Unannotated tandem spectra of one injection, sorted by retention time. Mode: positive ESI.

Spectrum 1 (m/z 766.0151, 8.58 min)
peak 175.137 100
peak 117.096 93
peak 233.178 49
peak 389.254 47
peak 186.130 39
peak 695.422 38
peak 103.045 36
peak 763.554 36
peak 637.389 34
peak 99.086 31
peak 447.296 30
peak 313.203 27
peak 157.128 27
peak 405.213 26
peak 753.469 25
peak 563.375 24
peak 463.259 24
peak 521.294 23
peak 505.336 22
peak 579.336 22
peak 754.468 22
peak 108.092 22
peak 115.082 20
peak 696.427 19
peak 157.108 17
peak 390.262 17
peak 679.451 15
peak 163.103 14

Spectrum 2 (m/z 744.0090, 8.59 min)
peak 117.097 100
peak 175.138 93
peak 389.254 50
peak 447.295 49
peak 157.109 41
peak 108.092 41
peak 233.179 38
peak 563.379 34
peak 709.436 32
peak 186.129 32
peak 593.357 31
peak 115.081 30
peak 87.051 29
peak 157.127 29
peak 99.087 28
peak 505.335 28
peak 419.226 27
peak 535.308 26
peak 621.414 25
peak 313.199 24
peak 361.187 24
peak 679.460 24
peak 103.045 23
peak 651.397 23
peak 215.150 20
peak 737.502 18
peak 477.274 18
peak 496.329 17

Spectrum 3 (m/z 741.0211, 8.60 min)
peak 117.096 100
peak 175.137 65
peak 233.179 53
peak 737.506 43
peak 157.127 37
peak 186.128 35
peak 505.334 31
peak 447.292 29
peak 103.045 28
peak 389.254 28
peak 477.271 27
peak 99.085 25
peak 563.377 25
peak 467.315 25
peak 679.461 22
peak 157.110 22
peak 419.231 22
peak 108.092 21
peak 593.356 20
peak 87.051 20
peak 205.113 20
peak 651.397 19
peak 709.438 19
peak 313.202 19
peak 115.080 19
peak 738.505 18
peak 710.434 18
peak 351.226 17

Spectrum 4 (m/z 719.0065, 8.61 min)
peak 117.097 100
peak 175.138 79
peak 157.127 31
peak 389.258 31
peak 115.080 30
peak 87.050 29
peak 233.179 28
peak 186.130 27
peak 491.285 27
peak 108.092 24
peak 665.410 24
peak 433.242 24
peak 103.043 23
peak 99.086 23
peak 607.367 19
peak 549.325 18
peak 313.201 17
peak 447.293 17
peak 161.085 17
peak 331.215 13
peak 215.151 13
peak 157.109 13
peak 234.180 13
peak 563.386 12
peak 666.407 12
peak 371.241 11
peak 291.218 11
peak 608.372 9

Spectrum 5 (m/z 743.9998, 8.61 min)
peak 117.097 100
peak 175.138 86
peak 447.297 44
peak 389.255 40
peak 99.087 38
peak 186.130 37
peak 593.357 36
peak 233.179 34
peak 157.126 31
peak 505.335 29
peak 103.045 25
peak 535.317 24
peak 115.081 23
peak 651.396 22
peak 313.201 22
peak 419.231 21
peak 87.050 20
peak 157.108 20
peak 438.291 20
peak 361.186 20
peak 563.380 19
peak 331.214 19
peak 709.438 19
peak 409.266 18
peak 133.091 17
peak 621.422 17
peak 737.501 16
peak 108.093 16

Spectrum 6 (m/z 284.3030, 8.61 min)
peak 284.299 100
peak 102.098 11
peak 88.082 8
peak 186.189 2
peak 144.144 2

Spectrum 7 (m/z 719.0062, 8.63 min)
peak 117.096 100
peak 175.138 75
peak 233.179 42
peak 157.128 40
peak 99.087 37
peak 491.291 31
peak 447.294 30
peak 389.251 28
peak 87.051 26
peak 549.324 24
peak 115.081 23
peak 665.415 23
peak 133.090 22
peak 375.207 22
peak 313.203 21
peak 108.091 21
peak 291.222 19
peak 103.044 19
peak 607.368 19
peak 186.129 18
peak 331.211 18
peak 433.248 17
peak 157.111 14
peak 608.369 14
peak 563.377 13
peak 371.247 13
peak 137.110 13
peak 505.333 13

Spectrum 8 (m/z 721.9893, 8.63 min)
peak 117.097 100
peak 175.137 82
peak 719.536 78
peak 433.244 62
peak 233.178 53
peak 389.253 47
peak 186.129 44
peak 665.413 42
peak 505.333 40
peak 99.086 38
peak 447.295 35
peak 157.127 35
peak 607.371 28
peak 157.111 27
peak 103.045 27
peak 491.289 26
peak 115.082 25
peak 375.199 25
peak 291.221 25
peak 371.244 23
peak 666.413 22
peak 549.323 21
peak 313.200 20
peak 133.093 19
peak 331.209 19
peak 81.037 19
peak 609.377 19
peak 693.485 17

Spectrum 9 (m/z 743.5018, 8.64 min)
peak 117.097 100
peak 175.138 80
peak 233.178 42
peak 447.295 42
peak 505.338 38
peak 115.080 38
peak 157.128 37
peak 389.252 34
peak 186.128 33
peak 621.425 32
peak 99.086 32
peak 157.109 27
peak 563.377 26
peak 679.461 25
peak 438.289 23
peak 467.317 20
peak 108.093 19
peak 255.164 18
peak 361.189 18
peak 371.239 18
peak 87.050 18
peak 215.153 17
peak 709.438 17
peak 103.042 17
peak 737.501 17
peak 409.270 16
peak 651.389 16
peak 351.229 15

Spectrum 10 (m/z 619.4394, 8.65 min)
peak 117.097 100
peak 540.007 91
peak 175.137 67
peak 477.992 43
peak 313.199 36
peak 157.126 33
peak 233.181 32
peak 99.086 30
peak 447.300 30
peak 108.091 30
peak 177.117 29
peak 558.014 28
peak 115.082 27
peak 481.264 27
peak 389.254 25
peak 133.092 24
peak 505.335 24
peak 597.358 21
peak 475.996 20
peak 87.050 19
peak 331.210 18
peak 539.305 18
peak 371.243 17
peak 617.452 16
peak 513.824 15
peak 426.252 14
peak 563.380 13
peak 455.988 12

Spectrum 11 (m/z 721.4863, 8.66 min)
peak 117.095 100
peak 175.137 78
peak 719.525 53
peak 99.086 40
peak 115.079 36
peak 157.125 34
peak 233.182 26
peak 186.128 26
peak 389.260 26
peak 375.205 24
peak 447.296 24
peak 103.041 23
peak 549.332 22
peak 133.090 20
peak 433.242 19
peak 89.067 18
peak 331.215 18
peak 607.362 18
peak 87.050 17
peak 563.378 16
peak 550.334 14
peak 255.159 14
peak 699.459 14
peak 719.458 14
peak 637.421 14
peak 718.462 14
peak 108.092 13
peak 665.411 13

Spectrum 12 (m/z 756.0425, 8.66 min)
peak 117.096 100
peak 711.961 55
peak 175.137 54
peak 157.126 40
peak 389.257 40
peak 233.177 38
peak 623.391 36
peak 157.109 34
peak 565.362 32
peak 449.273 31
peak 681.445 30
peak 87.049 28
peak 99.087 28
peak 177.119 27
peak 186.128 26
peak 115.082 25
peak 447.295 25
peak 89.066 24
peak 131.076 21
peak 137.112 21
peak 81.037 20
peak 313.203 19
peak 563.380 19
peak 133.091 18
peak 507.306 17
peak 739.484 17
peak 391.235 16
peak 409.282 16

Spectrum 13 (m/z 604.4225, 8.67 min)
peak 117.096 100
peak 447.294 48
peak 175.137 47
peak 133.091 36
peak 389.253 35
peak 87.050 34
peak 437.238 32
peak 99.086 32
peak 563.376 28
peak 331.215 26
peak 233.179 25
peak 188.107 25
peak 371.242 25
peak 313.207 25
peak 433.272 24
peak 505.334 22
peak 177.116 21
peak 491.309 20
peak 89.066 19
peak 115.082 18
peak 404.241 18
peak 463.289 17
peak 549.353 17
peak 462.291 16
peak 495.281 16
peak 520.829 16
peak 166.096 16
peak 375.238 16

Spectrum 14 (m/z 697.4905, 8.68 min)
peak 117.096 100
peak 175.138 64
peak 233.179 40
peak 115.080 38
peak 133.090 37
peak 157.127 35
peak 447.293 34
peak 89.067 33
peak 389.244 32
peak 447.255 29
peak 679.429 29
peak 177.117 23
peak 670.470 22
peak 87.051 21
peak 117.059 21
peak 563.344 20
peak 99.087 17
peak 331.214 17
peak 108.091 17
peak 137.112 16
peak 371.244 16
peak 186.128 16
peak 505.309 16
peak 670.962 15
peak 118.099 14
peak 166.094 14
peak 667.431 13
peak 621.392 13

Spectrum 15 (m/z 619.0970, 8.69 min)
peak 540.007 100
peak 175.137 73
peak 117.094 53
peak 133.089 47
peak 89.068 47
peak 389.254 46
peak 477.987 45
peak 505.338 39
peak 447.299 38
peak 558.017 37
peak 87.050 35
peak 157.128 35
peak 331.216 34
peak 597.347 32
peak 484.292 31
peak 115.082 30
peak 233.178 30
peak 539.306 30
peak 99.085 29
peak 481.265 29
peak 455.280 28
peak 476.004 26
peak 177.118 26
peak 371.240 25
peak 563.378 23
peak 426.254 22
peak 397.231 22
peak 448.294 22

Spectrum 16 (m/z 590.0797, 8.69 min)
peak 117.096 100
peak 389.252 79
peak 175.138 71
peak 447.295 71
peak 133.091 50
peak 393.213 39
peak 99.086 37
peak 177.118 37
peak 563.378 35
peak 87.049 33
peak 371.240 32
peak 313.200 31
peak 509.295 31
peak 233.180 28
peak 553.324 27
peak 556.860 26
peak 331.215 25
peak 382.229 25
peak 144.081 24
peak 115.081 24
peak 567.336 24
peak 157.123 23
peak 166.095 23
peak 407.188 22
peak 411.252 21
peak 505.342 20
peak 498.309 20
peak 451.252 19

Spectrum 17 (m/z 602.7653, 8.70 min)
peak 117.097 100
peak 389.255 75
peak 133.091 57
peak 447.296 52
peak 233.179 52
peak 505.334 51
peak 175.137 51
peak 157.127 49
peak 89.065 42
peak 495.280 42
peak 313.201 35
peak 563.378 34
peak 553.322 32
peak 437.238 31
peak 491.298 28
peak 87.050 25
peak 371.241 25
peak 549.349 23
peak 115.083 22
peak 462.280 22
peak 404.244 21
peak 255.163 21
peak 375.229 20
peak 177.116 20
peak 448.298 20
peak 429.285 19
peak 433.272 18
peak 564.377 18

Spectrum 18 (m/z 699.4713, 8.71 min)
peak 699.461 100
peak 117.096 9
peak 117.059 5
peak 175.138 5
peak 389.256 4
peak 233.179 4
peak 313.203 4
peak 447.289 4
peak 447.257 4
peak 505.301 4
peak 679.431 3
peak 99.086 3
peak 157.108 3
peak 563.345 3
peak 621.377 2
peak 389.226 2
peak 331.211 2
peak 670.460 2
peak 89.065 2
peak 157.128 2
peak 133.091 2
peak 680.432 2
peak 622.386 1
peak 186.130 1
peak 561.365 1
peak 371.242 1
peak 670.959 1
peak 331.180 1

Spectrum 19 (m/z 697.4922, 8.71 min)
peak 117.097 100
peak 175.137 56
peak 447.261 41
peak 505.305 41
peak 389.253 39
peak 563.343 37
peak 447.291 37
peak 679.422 36
peak 233.176 30
peak 99.087 30
peak 621.378 30
peak 117.061 29
peak 133.091 26
peak 389.225 23
peak 115.079 23
peak 670.460 22
peak 313.203 21
peak 87.049 21
peak 186.128 20
peak 177.115 18
peak 371.249 18
peak 157.111 17
peak 695.449 17
peak 157.125 16
peak 670.972 15
peak 506.311 13
peak 639.423 13
peak 619.373 12

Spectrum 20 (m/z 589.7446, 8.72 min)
peak 117.096 100
peak 389.256 94
peak 393.214 90
peak 447.297 89
peak 331.212 66
peak 505.339 66
peak 175.140 66
peak 313.200 58
peak 115.080 55
peak 509.296 49
peak 233.180 49
peak 498.313 48
peak 89.067 48
peak 133.090 44
peak 371.239 42
peak 448.295 41
peak 177.116 38
peak 567.336 38
peak 99.086 35
peak 440.773 34
peak 166.096 30
peak 87.050 30
peak 564.378 26
peak 157.108 26
peak 506.336 25
peak 568.342 25
peak 157.126 25
peak 353.206 25

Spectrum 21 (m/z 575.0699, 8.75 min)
peak 117.097 100
peak 447.296 78
peak 175.137 73
peak 389.253 68
peak 505.337 57
peak 99.087 56
peak 233.177 49
peak 157.127 48
peak 133.091 38
peak 331.202 36
peak 313.200 36
peak 87.052 34
peak 349.187 32
peak 523.308 32
peak 371.238 30
peak 465.266 29
peak 418.259 29
peak 115.080 26
peak 166.094 26
peak 360.220 24
peak 255.160 24
peak 476.296 23
peak 563.369 22
peak 89.064 22
peak 390.256 21
peak 157.108 20
peak 195.112 20
peak 567.340 19

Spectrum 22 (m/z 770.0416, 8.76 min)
peak 117.096 100
peak 175.138 81
peak 389.252 45
peak 233.177 39
peak 99.085 39
peak 157.127 33
peak 709.438 31
peak 651.396 29
peak 767.477 29
peak 186.128 29
peak 447.292 27
peak 477.273 26
peak 115.080 25
peak 331.214 25
peak 103.045 25
peak 505.333 23
peak 157.108 23
peak 419.227 22
peak 361.187 22
peak 593.350 21
peak 87.051 21
peak 205.110 19
peak 108.092 18
peak 535.310 17
peak 563.376 17
peak 652.394 15
peak 177.121 14
peak 710.445 14

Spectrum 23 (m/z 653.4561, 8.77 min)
peak 117.096 100
peak 175.139 82
peak 133.092 72
peak 157.127 54
peak 87.050 53
peak 177.119 46
peak 389.254 42
peak 99.087 39
peak 233.176 31
peak 433.279 30
peak 89.066 30
peak 447.290 29
peak 623.391 28
peak 144.080 28
peak 115.080 28
peak 621.429 27
peak 166.096 24
peak 565.354 23
peak 595.394 23
peak 595.740 21
peak 176.143 21
peak 579.382 21
peak 419.265 21
peak 563.367 21
peak 347.208 20
peak 411.262 18
peak 639.394 17
peak 108.094 17

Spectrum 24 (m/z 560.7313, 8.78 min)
peak 117.097 100
peak 389.257 63
peak 447.297 57
peak 175.139 46
peak 559.137 36
peak 505.337 35
peak 371.245 34
peak 313.200 32
peak 483.305 32
peak 331.210 25
peak 177.114 21
peak 305.156 21
peak 99.086 19
peak 186.132 18
peak 429.290 18
peak 448.298 18
peak 512.335 17
peak 506.343 17
peak 409.276 17
peak 173.104 17
peak 537.328 16
peak 115.081 16
peak 233.191 16
peak 390.262 15
peak 329.196 15
peak 465.265 14
peak 239.152 14

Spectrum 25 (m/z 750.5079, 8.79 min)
peak 747.819 100
peak 117.096 97
peak 747.487 82
peak 748.156 79
peak 175.138 61
peak 748.490 49
peak 665.407 40
peak 389.253 39
peak 723.459 38
peak 505.335 37
peak 233.179 34
peak 433.243 32
peak 447.295 30
peak 607.365 30
peak 103.044 29
peak 115.080 29
peak 563.378 26
peak 108.092 26
peak 375.201 25
peak 186.126 25
peak 87.050 24
peak 157.109 22
peak 491.281 22
peak 621.423 21
peak 313.203 21
peak 99.086 20
peak 215.151 19
peak 724.454 19

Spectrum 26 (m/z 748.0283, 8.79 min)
peak 745.181 100
peak 744.846 70
peak 175.139 66
peak 745.517 64
peak 117.096 60
peak 745.849 31
peak 447.291 29
peak 157.127 27
peak 233.179 23
peak 665.409 22
peak 87.050 22
peak 103.044 21
peak 491.289 21
peak 115.082 20
peak 186.131 18
peak 723.455 18
peak 433.244 18
peak 389.255 17
peak 157.109 16
peak 505.338 16
peak 563.379 15
peak 291.220 15
peak 549.327 15
peak 607.363 14
peak 746.186 12
peak 375.205 12
peak 179.100 11
peak 108.090 11

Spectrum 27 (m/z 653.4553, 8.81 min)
peak 117.097 100
peak 175.136 71
peak 505.341 53
peak 133.092 49
peak 115.080 47
peak 389.255 44
peak 157.128 39
peak 87.050 39
peak 89.066 36
peak 157.109 32
peak 99.087 31
peak 447.294 31
peak 525.287 28
peak 233.179 27
peak 641.378 26
peak 563.379 24
peak 477.291 22
peak 535.328 22
peak 313.203 21
peak 419.248 20
peak 651.421 20
peak 583.340 20
peak 564.343 17
peak 506.317 16
peak 177.118 16
peak 188.111 16
peak 564.855 16
peak 221.143 15

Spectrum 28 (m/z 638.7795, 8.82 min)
peak 117.096 100
peak 175.137 86
peak 447.298 76
peak 389.253 73
peak 133.091 68
peak 597.342 58
peak 563.377 51
peak 233.178 50
peak 481.262 49
peak 99.087 47
peak 115.080 47
peak 505.333 45
peak 166.097 44
peak 89.065 43
peak 157.127 39
peak 87.051 38
peak 177.118 37
peak 313.200 34
peak 371.242 27
peak 81.039 26
peak 539.307 24
peak 600.381 24
peak 455.273 24
peak 484.291 19
peak 542.340 19
peak 487.321 19
peak 397.239 18
peak 571.359 18

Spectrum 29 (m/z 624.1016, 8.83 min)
peak 622.030 100
peak 540.009 10
peak 117.097 9
peak 133.091 6
peak 175.136 5
peak 447.294 5
peak 177.118 4
peak 621.423 4
peak 89.067 4
peak 233.178 4
peak 99.087 4
peak 115.080 4
peak 477.993 3
peak 505.332 3
peak 157.125 3
peak 389.250 3
peak 558.021 3
peak 87.051 3
peak 331.214 3
peak 371.240 3
peak 108.091 2
peak 437.237 2
peak 433.280 2
peak 176.141 2
peak 506.345 2

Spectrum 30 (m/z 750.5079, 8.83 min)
peak 175.137 100
peak 747.819 83
peak 117.095 74
peak 747.485 69
peak 748.159 61
peak 389.250 53
peak 447.296 42
peak 99.086 39
peak 549.323 39
peak 233.178 36
peak 665.410 33
peak 186.128 29
peak 103.045 28
peak 723.444 28
peak 375.202 25
peak 607.364 25
peak 711.957 24
peak 748.479 23
peak 313.205 22
peak 748.841 21
peak 108.091 20
peak 157.127 20
peak 491.291 20
peak 177.121 20
peak 563.376 19
peak 505.334 18
peak 115.081 18
peak 433.243 17

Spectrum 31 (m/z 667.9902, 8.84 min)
peak 117.096 100
peak 389.252 79
peak 447.296 66
peak 505.335 66
peak 175.137 64
peak 664.428 56
peak 621.419 51
peak 233.177 50
peak 563.377 45
peak 186.128 36
peak 115.081 35
peak 331.212 35
peak 157.127 33
peak 664.763 28
peak 157.107 27
peak 313.202 27
peak 622.425 22
peak 371.242 21
peak 448.298 21
peak 81.037 21
peak 87.050 17
peak 506.337 17
peak 564.382 16
peak 99.086 16
peak 108.091 16
peak 445.280 15
peak 291.224 14
peak 545.368 13

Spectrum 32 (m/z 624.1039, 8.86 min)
peak 622.030 100
peak 117.096 14
peak 540.007 10
peak 389.255 9
peak 447.297 9
peak 175.138 7
peak 505.341 6
peak 611.364 6
peak 437.237 6
peak 477.992 5
peak 553.319 4
peak 563.378 4
peak 99.087 4
peak 144.083 4
peak 313.206 4
peak 133.091 4
peak 233.177 4
peak 115.079 3
peak 177.117 3
peak 621.415 3
peak 331.215 3
peak 87.050 3
peak 157.128 3
peak 448.298 3
peak 89.064 3
peak 558.005 3
peak 404.237 2
peak 475.996 2

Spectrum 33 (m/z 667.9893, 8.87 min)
peak 117.096 100
peak 447.296 77
peak 175.137 69
peak 389.253 60
peak 664.427 56
peak 505.334 50
peak 664.765 43
peak 563.377 42
peak 233.179 40
peak 157.128 34
peak 621.421 33
peak 665.093 29
peak 99.087 27
peak 313.203 25
peak 133.091 25
peak 115.081 24
peak 331.212 23
peak 371.243 19
peak 157.110 18
peak 186.127 18
peak 448.299 18
peak 87.050 16
peak 665.428 16
peak 390.254 16
peak 108.092 16
peak 564.383 15
peak 137.111 14
peak 506.341 13

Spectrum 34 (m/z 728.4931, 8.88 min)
peak 175.138 100
peak 117.096 93
peak 447.294 57
peak 233.179 44
peak 389.255 43
peak 505.306 39
peak 679.428 38
peak 157.128 38
peak 505.330 38
peak 389.217 35
peak 447.254 34
peak 186.129 31
peak 563.373 30
peak 117.059 29
peak 87.051 29
peak 115.081 28
peak 621.384 27
peak 108.090 25
peak 99.087 21
peak 313.202 19
peak 699.478 19
peak 331.216 19
peak 371.244 17
peak 448.296 17
peak 704.127 16
peak 703.457 15
peak 133.091 14
peak 564.347 14

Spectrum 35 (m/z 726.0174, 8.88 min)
peak 117.096 100
peak 175.138 80
peak 233.177 42
peak 447.293 39
peak 621.383 30
peak 115.081 29
peak 505.333 28
peak 157.127 28
peak 679.429 27
peak 389.220 25
peak 447.261 25
peak 99.086 25
peak 722.492 22
peak 505.298 19
peak 108.092 19
peak 157.112 18
peak 563.356 18
peak 117.061 17
peak 87.049 16
peak 331.210 15
peak 313.200 15
peak 186.129 15
peak 291.217 15
peak 699.977 12
peak 371.241 11
peak 175.101 10
peak 137.112 10
peak 506.303 10

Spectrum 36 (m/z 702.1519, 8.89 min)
peak 117.096 100
peak 699.468 74
peak 175.137 71
peak 133.090 58
peak 699.976 52
peak 177.116 43
peak 99.086 38
peak 144.082 29
peak 233.176 29
peak 115.081 27
peak 89.066 27
peak 700.453 26
peak 87.050 25
peak 157.129 24
peak 623.400 23
peak 463.284 21
peak 670.452 20
peak 667.423 20
peak 363.203 19
peak 481.265 18
peak 644.439 18
peak 653.418 18
peak 683.420 18
peak 495.282 17
peak 407.228 17
peak 644.760 17
peak 493.293 16
peak 437.243 16

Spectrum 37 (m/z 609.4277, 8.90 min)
peak 117.096 100
peak 447.293 98
peak 389.253 81
peak 505.333 74
peak 175.138 72
peak 393.212 52
peak 133.091 45
peak 563.377 43
peak 99.086 38
peak 382.226 33
peak 451.259 32
peak 567.338 32
peak 313.201 31
peak 177.118 31
peak 509.300 30
peak 411.252 30
peak 331.212 29
peak 157.127 28
peak 115.081 28
peak 87.050 27
peak 371.237 25
peak 448.301 25
peak 89.066 24
peak 233.180 24
peak 564.376 21
peak 469.292 21
peak 81.038 20
peak 440.768 19

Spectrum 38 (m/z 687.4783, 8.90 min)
peak 133.091 100
peak 117.096 99
peak 175.138 93
peak 177.117 53
peak 233.179 49
peak 505.331 47
peak 87.051 42
peak 157.129 41
peak 99.085 41
peak 89.066 38
peak 623.400 36
peak 144.082 32
peak 667.437 27
peak 449.273 25
peak 115.080 24
peak 595.364 24
peak 349.185 23
peak 639.394 23
peak 389.255 23
peak 684.458 22
peak 447.281 21
peak 523.313 20
peak 479.286 19
peak 625.382 19
peak 437.241 19
peak 629.431 19
peak 391.229 19
peak 493.301 19

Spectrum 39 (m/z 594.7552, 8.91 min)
peak 447.296 100
peak 117.096 95
peak 175.137 76
peak 389.251 70
peak 133.090 58
peak 349.186 53
peak 89.066 51
peak 581.354 48
peak 563.376 46
peak 115.081 43
peak 313.200 41
peak 505.333 38
peak 233.179 35
peak 177.119 34
peak 407.227 33
peak 331.215 33
peak 99.086 33
peak 465.271 32
peak 390.261 30
peak 418.262 27
peak 523.313 27
peak 371.239 26
peak 157.126 25
peak 157.110 24
peak 448.303 23
peak 487.321 22
peak 534.344 21
peak 144.082 18

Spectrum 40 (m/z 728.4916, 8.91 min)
peak 728.482 100
peak 117.096 18
peak 175.137 13
peak 157.127 9
peak 447.297 8
peak 389.255 8
peak 233.179 7
peak 108.092 7
peak 505.334 7
peak 99.087 6
peak 563.386 6
peak 389.221 5
peak 679.421 5
peak 621.391 4
peak 505.292 4
peak 115.081 4
peak 563.341 4
peak 81.036 4
peak 186.125 4
peak 674.115 4
peak 331.212 4
peak 291.221 3
peak 101.102 3
peak 674.438 3
peak 313.200 3
peak 87.049 3
peak 680.431 3
peak 448.270 3

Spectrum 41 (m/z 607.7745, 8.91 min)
peak 389.251 100
peak 117.096 95
peak 447.294 87
peak 175.137 76
peak 563.381 58
peak 505.336 55
peak 115.079 51
peak 393.214 41
peak 133.091 41
peak 567.338 39
peak 411.246 38
peak 331.210 36
peak 87.050 34
peak 448.300 34
peak 371.242 31
peak 605.713 28
peak 509.296 27
peak 606.056 27
peak 233.180 27
peak 605.386 26
peak 451.249 26
peak 440.268 24
peak 469.294 23
peak 313.200 23
peak 498.312 22
peak 353.209 21
peak 556.349 21
peak 99.085 20

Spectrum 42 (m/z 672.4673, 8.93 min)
peak 670.461 100
peak 670.959 67
peak 669.449 30
peak 117.097 26
peak 175.137 24
peak 133.091 23
peak 669.947 21
peak 177.118 15
peak 89.066 13
peak 157.129 12
peak 99.086 10
peak 144.082 10
peak 233.179 10
peak 447.299 9
peak 637.418 9
peak 393.216 8
peak 115.080 8
peak 87.049 7
peak 563.383 7
peak 371.242 7
peak 391.236 7
peak 565.362 7
peak 405.250 7
peak 581.352 7
peak 437.237 6
peak 625.375 6
peak 595.370 6
peak 614.744 6

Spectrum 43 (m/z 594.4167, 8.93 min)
peak 117.097 100
peak 447.294 79
peak 389.251 71
peak 505.336 61
peak 175.138 60
peak 581.355 57
peak 371.239 39
peak 349.187 39
peak 313.201 37
peak 233.179 36
peak 331.213 35
peak 563.370 34
peak 133.091 31
peak 177.118 30
peak 506.340 29
peak 592.379 29
peak 407.229 29
peak 591.049 28
peak 393.210 24
peak 115.082 23
peak 476.299 23
peak 448.301 21
peak 418.256 20
peak 360.217 20
peak 534.340 19
peak 465.268 19
peak 255.160 18
peak 592.889 18

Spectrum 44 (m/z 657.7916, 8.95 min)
peak 133.091 100
peak 117.096 90
peak 175.139 70
peak 87.050 64
peak 115.081 52
peak 99.086 50
peak 89.066 44
peak 177.116 44
peak 233.178 42
peak 157.127 33
peak 389.256 33
peak 579.370 31
peak 609.385 31
peak 655.435 31
peak 391.235 30
peak 505.331 29
peak 447.296 27
peak 108.092 26
peak 639.398 26
peak 449.273 26
peak 477.308 25
peak 654.419 24
peak 654.764 24
peak 595.365 24
peak 581.349 23
peak 363.203 23
peak 565.357 23
peak 637.412 23

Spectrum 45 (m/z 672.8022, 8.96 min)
peak 670.458 100
peak 670.960 71
peak 117.096 39
peak 133.091 30
peak 175.139 24
peak 99.085 15
peak 505.334 15
peak 669.447 15
peak 669.953 13
peak 157.128 12
peak 177.116 12
peak 563.373 12
peak 447.298 12
peak 389.253 11
peak 593.388 11
peak 144.082 10
peak 87.050 10
peak 115.080 10
peak 535.344 10
peak 89.066 9
peak 233.179 9
peak 651.433 9
peak 429.287 7
peak 449.266 7
peak 621.406 7
peak 614.749 7
peak 477.298 7
peak 665.417 7

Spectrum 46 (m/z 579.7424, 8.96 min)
peak 389.254 100
peak 117.097 83
peak 175.139 58
peak 447.296 58
peak 505.337 37
peak 313.202 37
peak 157.108 35
peak 133.091 34
peak 331.210 33
peak 115.080 31
peak 371.246 30
peak 87.049 29
peak 233.179 29
peak 177.120 29
peak 537.329 29
peak 421.243 27
peak 305.162 27
peak 99.087 27
peak 363.202 27
peak 299.140 26
peak 425.263 25
peak 108.093 24
peak 186.132 24
peak 173.102 23
peak 197.119 22
peak 563.370 22
peak 255.161 22
peak 479.279 21

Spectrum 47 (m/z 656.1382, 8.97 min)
peak 117.097 100
peak 133.091 68
peak 175.138 67
peak 99.087 48
peak 157.127 44
peak 447.299 42
peak 233.179 39
peak 87.051 37
peak 89.066 33
peak 177.117 32
peak 115.081 30
peak 389.254 27
peak 654.074 25
peak 419.264 21
peak 221.144 21
peak 653.410 19
peak 405.246 19
peak 144.083 19
peak 654.417 19
peak 565.354 19
peak 393.221 18
peak 108.092 18
peak 331.207 17
peak 483.308 17
peak 425.270 17
peak 521.326 17
peak 535.351 17
peak 609.386 16

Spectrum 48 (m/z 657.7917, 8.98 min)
peak 117.096 100
peak 175.137 78
peak 133.091 67
peak 177.116 42
peak 389.251 41
peak 447.296 36
peak 89.066 35
peak 99.086 31
peak 157.128 31
peak 505.337 31
peak 563.379 28
peak 621.419 27
peak 463.295 25
peak 654.760 24
peak 655.393 22
peak 87.049 22
peak 593.390 22
peak 166.094 20
peak 144.082 20
peak 537.318 20
peak 115.081 19
peak 484.308 19
peak 481.264 18
peak 233.179 17
peak 491.315 17
peak 607.400 17
peak 221.142 16
peak 331.214 16

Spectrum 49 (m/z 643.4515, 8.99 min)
peak 117.096 100
peak 133.092 96
peak 175.137 68
peak 177.117 60
peak 89.065 57
peak 115.081 47
peak 579.372 45
peak 623.390 42
peak 447.290 39
peak 157.127 38
peak 233.180 36
peak 389.252 36
peak 640.410 35
peak 99.087 33
peak 87.051 31
peak 535.348 30
peak 349.184 30
peak 505.335 30
peak 637.417 28
peak 463.286 28
peak 493.305 25
peak 305.156 24
peak 403.252 24
peak 621.419 24
peak 563.374 23
peak 537.324 23
peak 144.082 23
peak 449.276 23

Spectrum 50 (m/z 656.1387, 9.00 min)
peak 117.097 100
peak 175.137 76
peak 447.295 66
peak 133.091 55
peak 389.254 46
peak 505.339 43
peak 115.082 41
peak 157.127 40
peak 563.378 40
peak 177.118 34
peak 99.086 31
peak 233.181 29
peak 331.211 27
peak 621.417 27
peak 89.066 27
peak 166.094 27
peak 87.049 26
peak 313.201 25
peak 539.306 22
peak 255.162 22
peak 433.274 21
peak 506.336 21
peak 513.315 20
peak 491.322 20
peak 654.090 20
peak 597.349 20
peak 607.396 20
peak 654.417 19

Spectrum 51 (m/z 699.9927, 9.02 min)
peak 698.451 100
peak 447.293 84
peak 117.097 83
peak 698.119 82
peak 505.336 70
peak 563.379 62
peak 389.254 59
peak 621.421 59
peak 175.138 53
peak 679.461 42
peak 157.109 40
peak 186.128 39
peak 233.178 33
peak 313.205 29
peak 157.127 27
peak 371.244 25
peak 448.298 23
peak 506.342 23
peak 564.383 22
peak 331.211 22
peak 622.426 19
peak 115.081 19
peak 215.148 19
peak 81.037 18
peak 644.752 16
peak 445.281 14
peak 99.087 14
peak 133.090 14

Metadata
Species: Mus musculus
Mass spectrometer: impact
Sample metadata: method: LC-MS C18 positive ESI, maXis Impact; extract: 50% methanol; time: day 35 post-infection; infection phase: post; treatment: Trypanosoma cruzi infection (CL+Luc); latitude and longitude as deposited: 32.84 N, 117.26 W; health: Chagas disease (infected); material: feces
Accession: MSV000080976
